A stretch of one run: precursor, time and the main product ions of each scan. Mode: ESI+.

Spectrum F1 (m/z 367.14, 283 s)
(367.1405,999)  (349.1704,327)  (349.1303,564)  (335.1611,258)  (335.1209,323)  (331.1553,337)  (331.1178,324)  (321.1349,362)  (307.1217,207)  (303.1597,260)  (303.1239,469)  (289.1079,351)  (285.1486,240)  (285.1123,276)  (275.1286,273)  (271.1319,190)  (271.0961,266)  (261.1135,255)  (259.1334,247)  (257.1173,357)  (243.1382,220)  (243.1014,366)  (229.1223,299)  (229.0861,214)  (217.1226,223)  (215.1072,367)  (201.0910,303)  (199.1121,237)  (197.0959,195)  (187.1118,238)  (185.0963,205)  (173.0963,238)  (171.1169,231)  (161.0961,189)  (159.0804,224)  (157.1015,248)

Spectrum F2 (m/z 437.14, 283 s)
(437.1436,999)  (419.1851,222)  (419.1263,266)  (405.1707,216)  (405.1237,164)  (401.1641,264)  (391.1385,231)  (387.1509,129)  (373.1731,212)  (373.1252,253)  (359.1120,169)  (355.1562,139)  (355.1187,128)  (345.1360,147)  (341.1374,147)  (341.1023,124)  (331.1187,122)  (327.1234,155)  (313.1436,178)  (313.1068,200)  (299.1287,130)  (285.1131,139)  (281.1170,173)  (269.1173,122)  (267.1384,166)  (267.1022,136)  (255.1381,122)  (253.1226,164)  (241.1229,129)  (239.1079,172)  (227.1071,138)  (225.0918,124)  (211.1123,129)  (197.0963,126)  (109.0649,159)  (83.0494,137)

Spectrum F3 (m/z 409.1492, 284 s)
(409.1506,999)  (391.1814,174)  (391.1376,503)  (377.1272,335)  (373.1263,307)  (363.1463,310)  (359.1136,177)  (349.1305,276)  (345.1345,451)  (331.1198,304)  (327.1602,169)  (327.1228,257)  (317.1393,212)  (313.1068,278)  (303.1236,261)  (299.1278,301)  (289.1094,169)  (285.1124,331)  (271.1312,201)  (271.0969,194)  (267.1024,221)  (257.1172,262)  (255.1362,174)  (253.1228,202)  (243.1005,209)  (239.1073,239)  (229.1216,205)  (229.0851,176)  (227.1084,185)  (225.1276,191)  (225.0927,204)  (215.1074,213)  (213.0908,174)  (211.1124,174)  (197.0960,187)  (173.0961,195)

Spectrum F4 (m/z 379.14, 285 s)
(379.1403,999)  (361.1704,314)  (361.1299,399)  (347.1611,199)  (347.1188,199)  (343.1494,171)  (343.1190,190)  (333.1343,248)  (319.1231,156)  (315.1593,189)  (315.1233,288)  (301.1094,197)  (297.1427,174)  (297.1118,164)  (287.1285,255)  (283.1332,127)  (283.0969,160)  (273.1133,167)  (269.1174,231)  (259.1305,135)  (255.1374,155)  (255.1008,246)  (241.1229,199)  (231.1012,130)  (229.1220,165)  (227.1069,230)  (213.1273,136)  (213.0918,147)  (211.1119,169)  (201.0911,128)  (199.1121,168)  (197.0967,126)  (185.0961,171)  (173.0959,150)  (169.1007,132)  (157.1010,195)

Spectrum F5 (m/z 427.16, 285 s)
(427.1544,875)  (409.1504,836)  (395.1371,532)  (391.1360,745)  (377.1246,634)  (363.1465,773)  (359.1120,449)  (349.1305,594)  (345.1343,919)  (331.1178,999)  (317.1353,536)  (317.1077,502)  (313.1062,603)  (303.1227,856)  (299.1277,456)  (289.1076,510)  (285.1123,714)  (271.0967,500)  (267.1031,417)  (261.1108,445)  (257.1176,655)  (247.0958,473)  (243.1017,698)  (241.1221,421)  (229.1229,481)  (229.0867,462)  (227.1075,481)  (219.1012,439)  (217.0853,435)  (215.1071,616)  (211.1118,407)  (201.0911,503)  (199.1127,459)  (175.0756,443)  (173.0961,425)  (159.0811,433)

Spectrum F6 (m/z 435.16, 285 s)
(417.1596,999)  (403.1461,733)  (399.1448,573)  (389.1664,470)  (385.1356,354)  (375.1499,296)  (371.1523,629)  (357.1379,614)  (353.1379,481)  (343.1200,386)  (339.1239,349)  (329.1382,430)  (325.1445,375)  (325.1072,340)  (315.1221,370)  (311.1284,544)  (297.1125,281)  (283.1324,441)  (269.1178,470)  (265.1215,379)  (255.1023,325)  (253.1220,323)  (251.1431,271)  (251.1073,314)  (241.1224,291)  (225.1279,296)  (223.1118,278)  (211.1125,307)  (201.0914,333)  (175.0753,277)  (173.0961,264)  (169.1015,405)  (147.0805,306)  (143.0857,274)  (121.0648,288)  (83.0493,279)

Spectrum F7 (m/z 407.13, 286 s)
(407.1332,999)  (389.1700,269)  (389.1172,260)  (375.1544,175)  (375.1097,109)  (371.1542,172)  (371.1056,125)  (361.1676,148)  (361.1292,158)  (347.1499,119)  (343.1552,228)  (343.1187,171)  (329.1420,127)  (329.1033,169)  (325.1441,161)  (315.1236,163)  (311.1279,124)  (301.1443,135)  (297.1490,137)  (297.1124,141)  (283.1289,155)  (283.1006,152)  (269.1177,122)  (255.1384,163)  (255.1011,166)  (251.1069,131)  (241.1231,146)  (239.1085,114)  (227.1083,160)  (215.1058,109)  (213.0911,129)  (211.1121,113)  (199.1120,132)  (197.0960,124)  (185.0959,111)  (173.0970,125)

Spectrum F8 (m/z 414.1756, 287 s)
(397.1489,572)  (396.1670,199)  (382.1496,232)  (379.1776,212)  (379.1379,999)  (365.1230,416)  (361.1653,248)  (361.1268,567)  (351.1440,509)  (347.1139,301)  (337.1306,232)  (336.1115,219)  (333.1717,203)  (333.1338,586)  (319.1178,424)  (318.1020,196)  (315.1592,209)  (315.1230,303)  (305.1391,201)  (304.1218,249)  (301.1066,354)  (287.1255,300)  (287.0912,246)  (273.1123,349)  (259.0965,218)  (245.1178,265)  (241.0863,198)  (229.1231,258)  (227.1069,203)  (215.1070,258)  (213.0907,208)  (201.0911,212)  (187.1123,234)  (187.0754,199)  (147.0805,220)  (109.0648,217)

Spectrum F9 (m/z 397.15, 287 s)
(397.1480,999)  (379.1384,653)  (365.1274,347)  (361.1262,435)  (351.1459,350)  (347.1161,306)  (337.1310,274)  (333.1339,682)  (329.1022,252)  (319.1190,429)  (315.1595,290)  (315.1229,480)  (301.1438,275)  (301.1070,545)  (291.1238,291)  (287.1278,449)  (273.1123,403)  (259.1316,309)  (259.0967,389)  (255.1022,436)  (245.1181,393)  (241.1235,378)  (231.1009,336)  (229.1220,340)  (227.1067,456)  (215.1070,329)  (213.0912,368)  (203.1074,291)  (201.0906,291)  (199.1118,337)  (189.0914,282)  (187.1116,272)  (185.0964,326)  (173.0959,288)  (159.0804,248)  (157.1016,273)

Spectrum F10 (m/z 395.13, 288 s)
(395.1331,999)  (377.1637,468)  (377.1242,334)  (363.1540,229)  (363.1110,252)  (359.1504,436)  (359.1120,189)  (349.1265,275)  (345.1400,235)  (331.1545,318)  (331.1182,299)  (317.1398,223)  (317.1034,249)  (313.1432,358)  (303.1237,244)  (299.1278,236)  (289.1077,233)  (285.1483,223)  (285.1125,250)  (271.1320,300)  (271.0988,219)  (257.1167,281)  (255.1008,192)  (253.1234,206)  (243.1387,190)  (243.1017,255)  (229.1222,233)  (229.0866,222)  (227.1073,203)  (225.1277,229)  (215.1072,220)  (213.0914,184)  (211.1122,194)  (201.0911,231)  (199.1118,190)  (197.0964,187)

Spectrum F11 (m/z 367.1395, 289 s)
(367.1401,999)  (349.1685,377)  (349.1299,568)  (335.1605,265)  (335.1214,418)  (331.1551,432)  (331.1176,405)  (321.1341,423)  (313.1436,231)  (307.1209,302)  (303.1594,262)  (303.1231,641)  (289.1441,235)  (289.1082,381)  (285.1486,325)  (285.1123,307)  (275.1283,412)  (271.1313,228)  (271.0974,282)  (261.1130,369)  (257.1175,432)  (247.0952,224)  (243.1377,232)  (243.1015,432)  (229.1219,377)  (229.0856,299)  (215.1068,424)  (201.0910,349)  (199.1121,329)  (187.1120,250)  (173.0966,284)  (171.1173,224)  (161.0963,234)  (159.1167,248)  (159.0805,287)  (157.1017,276)

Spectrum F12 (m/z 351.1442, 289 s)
(333.1360,999)  (319.1250,612)  (315.1596,374)  (315.1226,581)  (305.1395,701)  (291.1259,441)  (287.1282,947)  (273.1132,638)  (269.1174,442)  (259.1335,574)  (259.0947,375)  (255.1006,370)  (245.1167,639)  (243.1380,291)  (241.1217,499)  (231.1366,337)  (231.1011,489)  (227.1071,627)  (217.1221,468)  (217.0863,337)  (215.1068,335)  (213.1277,369)  (213.0916,377)  (203.1063,448)  (201.0912,307)  (199.1121,573)  (189.0913,295)  (187.1117,403)  (185.1329,295)  (185.0964,540)  (175.1122,298)  (171.1169,451)  (161.0964,789)  (159.1170,392)  (157.1013,478)  (145.1012,328)

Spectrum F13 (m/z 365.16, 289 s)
(347.1526,999)  (347.1148,587)  (333.1435,745)  (329.1391,655)  (319.1564,686)  (319.1189,493)  (305.1370,423)  (305.1057,384)  (301.1439,899)  (301.1091,455)  (291.1305,877)  (287.1297,562)  (287.0942,421)  (283.1331,652)  (273.1495,439)  (273.1176,529)  (269.1176,379)  (259.1334,477)  (259.0955,456)  (255.1385,449)  (255.1018,446)  (241.1212,629)  (231.1008,441)  (227.1069,589)  (215.1066,408)  (213.1275,438)  (213.0911,465)  (199.1119,531)  (189.0909,353)  (187.1124,354)  (185.0958,404)  (171.1170,430)  (169.1017,363)  (159.0808,395)  (157.1012,463)  (145.1012,397)

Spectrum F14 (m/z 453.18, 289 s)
(453.1866,999)  (447.3492,646)  (435.1709,789)  (421.1577,401)  (417.1567,763)  (403.1432,351)  (389.1676,525)  (389.1160,429)  (385.1292,378)  (375.1480,553)  (371.1515,550)  (371.1121,356)  (357.1360,798)  (339.1234,369)  (329.1372,568)  (329.1077,477)  (325.1437,418)  (315.1230,371)  (311.1278,719)  (301.1437,353)  (301.1096,451)  (297.1489,363)  (297.1122,535)  (283.1331,551)  (271.0976,368)  (269.1166,547)  (255.1019,396)  (241.1231,474)  (239.1073,347)  (227.1061,420)  (225.0914,375)  (213.0915,349)  (173.0964,399)  (159.0807,370)  (151.0757,367)  (95.0492,358)

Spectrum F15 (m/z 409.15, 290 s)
(409.1495,999)  (391.1802,191)  (391.1359,380)  (377.1287,264)  (373.1732,149)  (373.1246,224)  (363.1457,243)  (359.1165,168)  (349.1287,198)  (345.1718,140)  (345.1345,370)  (331.1564,156)  (331.1192,259)  (327.1232,208)  (317.1395,198)  (313.1068,213)  (303.1237,238)  (299.1282,240)  (285.1124,286)  (271.0955,155)  (267.1034,144)  (257.1174,246)  (253.1240,144)  (243.1009,150)  (241.1231,153)  (239.1071,222)  (229.1227,150)  (227.1070,156)  (225.1279,138)  (215.1066,152)  (211.1117,175)  (199.1123,146)  (197.0971,142)  (185.0962,152)  (183.1167,140)  (173.0970,157)

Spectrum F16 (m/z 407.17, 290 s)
(389.1664,999)  (389.1157,647)  (375.1557,739)  (371.1501,561)  (361.1690,495)  (361.1264,540)  (347.1526,409)  (343.1551,724)  (343.1189,385)  (329.1415,484)  (325.1441,541)  (315.1246,502)  (311.1286,520)  (301.1445,367)  (301.1079,509)  (297.1490,459)  (297.1123,624)  (287.1287,406)  (283.1331,622)  (283.0974,362)  (269.1173,571)  (255.1376,343)  (255.1014,600)  (241.1223,519)  (241.0869,387)  (239.1069,346)  (237.1270,371)  (227.1074,420)  (223.1131,338)  (215.1071,408)  (213.0907,339)  (211.1121,376)  (197.0968,388)  (185.0963,358)  (173.0967,404)  (157.1014,347)

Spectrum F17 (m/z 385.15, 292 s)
(367.1382,901)  (353.1280,581)  (349.1284,655)  (335.1119,675)  (321.1338,797)  (317.1017,493)  (307.1178,955)  (303.1228,715)  (289.1068,999)  (279.1233,540)  (275.1260,600)  (275.0922,467)  (271.0964,597)  (261.1122,918)  (247.0969,606)  (243.1025,686)  (233.1163,495)  (231.1020,466)  (229.1221,532)  (229.0869,544)  (219.1016,655)  (217.1224,573)  (215.1075,781)  (203.1069,522)  (201.0917,768)  (199.1121,517)  (191.0707,468)  (189.0916,659)  (187.0755,552)  (185.0959,554)  (177.0910,499)  (175.0755,468)  (173.0964,639)  (163.0755,516)  (159.0808,498)  (157.1013,528)

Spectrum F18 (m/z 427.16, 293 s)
(427.1557,999)  (409.1506,761)  (395.1356,366)  (391.1358,597)  (377.1253,609)  (373.1279,409)  (363.1451,732)  (349.1303,569)  (345.1342,606)  (335.1130,361)  (331.1181,933)  (317.1391,537)  (317.1021,436)  (313.1068,517)  (303.1227,727)  (299.1275,599)  (289.1078,444)  (285.1120,684)  (273.1130,368)  (271.0963,528)  (261.1125,362)  (257.1171,715)  (243.1015,539)  (229.1227,400)  (229.0867,398)  (227.1078,439)  (217.0869,419)  (215.1065,599)  (213.0918,429)  (205.0857,388)  (201.0914,396)  (199.1124,401)  (189.0908,371)  (187.1120,426)  (185.0961,379)  (109.0649,361)

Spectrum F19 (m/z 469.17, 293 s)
(469.1674,999)  (451.1599,320)  (447.3483,502)  (437.1491,339)  (433.1512,273)  (405.1608,494)  (391.1416,324)  (387.1447,497)  (373.1267,376)  (359.1138,292)  (355.1183,278)  (345.1353,334)  (341.1395,351)  (341.1019,256)  (327.1234,389)  (327.0871,254)  (313.1435,326)  (313.1070,304)  (299.1278,299)  (285.1122,328)  (281.1161,254)  (267.1017,316)  (255.1014,374)  (253.1230,253)  (243.1016,286)  (241.1228,250)  (239.1073,341)  (229.0864,298)  (225.0927,253)  (223.1123,251)  (213.0918,292)  (211.1120,250)  (201.0913,255)  (153.0550,287)  (137.0599,260)  (95.0494,279)

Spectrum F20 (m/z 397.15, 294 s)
(397.1461,999)  (379.1374,674)  (365.1309,399)  (361.1672,327)  (361.1286,542)  (351.1453,391)  (347.1152,358)  (343.1182,308)  (337.1290,294)  (333.1340,621)  (319.1191,544)  (315.1226,543)  (301.1072,548)  (291.1230,339)  (287.1280,523)  (287.0921,293)  (273.1122,660)  (259.1333,305)  (259.0958,359)  (255.1021,389)  (245.1167,445)  (241.1216,315)  (241.0863,299)  (231.1020,520)  (229.1225,339)  (227.1074,417)  (215.1072,380)  (213.0920,401)  (203.1068,327)  (201.0909,300)  (199.1117,359)  (189.0911,352)  (187.1117,314)  (185.0965,300)  (175.0758,310)  (173.0962,348)

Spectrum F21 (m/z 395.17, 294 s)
(395.1748,999)  (377.1631,831)  (377.1232,416)  (363.1563,381)  (359.1498,553)  (359.1111,314)  (349.1671,320)  (349.1279,372)  (331.1547,610)  (331.1185,422)  (317.1402,426)  (317.1028,437)  (313.1431,607)  (303.1237,397)  (299.1279,453)  (299.0911,307)  (289.1440,300)  (289.1074,368)  (285.1487,362)  (285.1129,384)  (271.1328,630)  (271.0967,443)  (257.1171,474)  (243.1017,469)  (239.1074,316)  (229.1226,342)  (229.0868,294)  (227.1072,389)  (225.1277,330)  (215.1068,424)  (211.1120,333)  (203.1060,311)  (201.0906,334)  (197.0960,316)  (187.1123,306)  (173.0966,341)

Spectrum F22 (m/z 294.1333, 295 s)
(294.1339,999)  (276.1569,28)  (276.1229,886)  (262.1075,59)  (258.1126,551)  (248.1277,127)  (234.1120,62)  (230.1180,127)  (220.0980,31)  (216.1012,32)  (204.1018,97)  (202.1227,94)  (190.0864,199)  (188.1057,36)  (174.0919,30)  (150.0916,495)  (139.0391,81)  (138.0916,137)  (111.0441,37)

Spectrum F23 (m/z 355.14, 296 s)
(337.1248,740)  (319.1550,345)  (319.1177,626)  (309.1325,512)  (305.1029,388)  (295.1194,450)  (291.1230,999)  (277.1074,867)  (273.1475,338)  (273.1119,604)  (263.1273,464)  (259.0960,630)  (249.1105,628)  (245.1175,652)  (231.1016,827)  (217.1220,603)  (217.0866,625)  (215.1071,369)  (213.0917,416)  (205.0863,351)  (203.1070,756)  (203.0700,344)  (191.1068,349)  (189.0912,612)  (187.1118,488)  (185.0965,449)  (175.0752,514)  (173.0963,423)  (171.1168,394)  (163.0759,333)  (161.0965,440)  (159.1171,405)  (159.0808,384)  (147.0805,407)  (145.1013,422)  (143.0853,332)

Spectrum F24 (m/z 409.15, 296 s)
(409.1501,999)  (391.1808,159)  (391.1366,425)  (377.1247,243)  (373.1708,177)  (373.1245,188)  (363.1457,210)  (349.1306,206)  (345.1347,352)  (331.1189,274)  (327.1603,164)  (327.1234,245)  (317.1391,207)  (313.1435,176)  (313.1072,218)  (303.1237,230)  (299.1279,215)  (285.1488,140)  (285.1122,288)  (281.1179,162)  (271.1331,195)  (271.0964,140)  (269.1176,140)  (267.1023,162)  (257.1177,247)  (253.1223,167)  (243.1012,179)  (241.1228,148)  (239.1072,183)  (229.1220,156)  (215.1072,170)  (211.1125,149)  (201.0910,160)  (199.1123,156)  (197.0966,157)  (157.1013,150)

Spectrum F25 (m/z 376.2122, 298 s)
(376.2125,999)  (359.1356,8)  (358.2029,77)  (358.1702,6)  (358.1310,14)  (344.1151,7)  (341.1221,13)  (340.1919,11)  (332.2224,49)  (327.1073,6)  (323.1127,9)  (316.1918,11)  (313.1274,11)  (309.0964,7)  (299.1109,6)  (298.1802,10)  (295.1180,9)  (281.1024,15)  (263.0920,7)  (253.1074,8)  (206.1178,176)  (188.1075,10)  (181.0857,6)  (177.0911,6)  (167.0706,6)  (153.0912,23)  (153.0546,6)  (135.0807,7)  (127.0754,7)  (125.0962,17)  (119.0856,8)  (109.0652,12)  (107.0855,35)  (93.0700,10)  (85.0650,7)  (83.0495,6)

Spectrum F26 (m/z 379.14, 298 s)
(379.1399,999)  (361.1685,323)  (361.1294,370)  (347.1606,214)  (347.1242,180)  (343.1561,204)  (343.1179,191)  (333.1725,136)  (333.1344,322)  (319.1202,154)  (315.1591,250)  (315.1230,292)  (301.1446,177)  (301.1078,236)  (297.1488,199)  (287.1290,212)  (283.1336,155)  (273.1129,255)  (269.1174,201)  (255.1377,171)  (255.1018,200)  (243.1382,139)  (241.1223,184)  (241.0859,138)  (229.1207,142)  (227.1071,227)  (223.1131,142)  (213.1273,164)  (213.0916,168)  (199.1122,186)  (185.0962,176)  (183.1171,131)  (173.0962,150)  (171.1171,172)  (157.1015,147)  (143.0856,133)

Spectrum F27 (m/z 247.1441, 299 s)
(247.1444,639)  (230.1178,323)  (229.1362,33)  (212.1072,89)  (202.1228,999)  (200.0940,37)  (188.1069,33)  (184.1122,31)  (176.1074,40)  (174.1278,114)  (174.0916,156)  (159.1167,36)

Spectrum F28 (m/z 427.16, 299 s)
(427.1580,999)  (409.1482,690)  (395.1377,502)  (391.1365,674)  (377.1207,533)  (373.1256,417)  (363.1452,808)  (359.1112,435)  (349.1299,756)  (345.1346,785)  (331.1180,961)  (317.1355,530)  (317.1080,503)  (313.1065,583)  (303.1226,931)  (289.1078,641)  (285.1122,771)  (271.1336,436)  (271.0971,513)  (261.1108,435)  (257.1168,643)  (245.1161,420)  (243.1021,709)  (241.1229,446)  (231.1009,631)  (229.1233,443)  (229.0862,417)  (215.1072,606)  (201.0912,529)  (189.0909,440)  (187.1117,415)  (185.0960,429)  (173.0959,441)  (171.1172,410)  (163.0754,455)  (159.0803,474)

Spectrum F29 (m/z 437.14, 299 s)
(437.1426,999)  (419.1833,216)  (419.1345,224)  (405.1677,245)  (405.1117,139)  (401.1631,200)  (391.1860,132)  (391.1324,167)  (373.1684,205)  (373.1249,161)  (359.1523,190)  (359.1111,163)  (355.1573,200)  (355.1170,142)  (345.1358,140)  (341.1397,241)  (341.1019,130)  (331.1155,136)  (327.1604,144)  (327.1241,144)  (313.1436,232)  (313.1078,161)  (299.1284,154)  (299.0920,134)  (295.1322,150)  (285.1127,172)  (281.1175,144)  (279.1353,138)  (267.1389,154)  (257.1150,136)  (255.1016,131)  (253.1230,149)  (241.1234,137)  (239.1080,172)  (227.1080,160)  (109.0647,129)

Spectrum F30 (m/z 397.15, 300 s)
(397.1510,999)  (379.1828,572)  (379.1398,652)  (365.1275,399)  (361.1695,350)  (361.1253,419)  (351.1456,382)  (347.1141,417)  (337.1288,382)  (333.1334,593)  (319.1187,581)  (315.1585,367)  (315.1225,527)  (301.1435,380)  (301.1068,646)  (291.1227,417)  (287.1275,443)  (273.1122,652)  (259.1322,310)  (259.0959,394)  (255.1023,367)  (245.1170,443)  (241.1230,340)  (241.0865,360)  (231.1012,444)  (229.1218,338)  (227.1074,436)  (217.0853,325)  (215.1071,400)  (213.0911,431)  (203.1069,336)  (199.1111,313)  (187.1120,309)  (185.0961,346)  (173.0966,338)  (159.0807,314)

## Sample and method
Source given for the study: environmental samples
MS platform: Q Exactive
Preparation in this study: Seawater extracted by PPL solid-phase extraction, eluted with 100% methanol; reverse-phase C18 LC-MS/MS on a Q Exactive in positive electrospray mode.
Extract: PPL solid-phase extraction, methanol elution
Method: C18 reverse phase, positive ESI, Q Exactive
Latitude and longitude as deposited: 34.85 N, 121.40 W
Material: seawater dissolved organic matter
Dataset: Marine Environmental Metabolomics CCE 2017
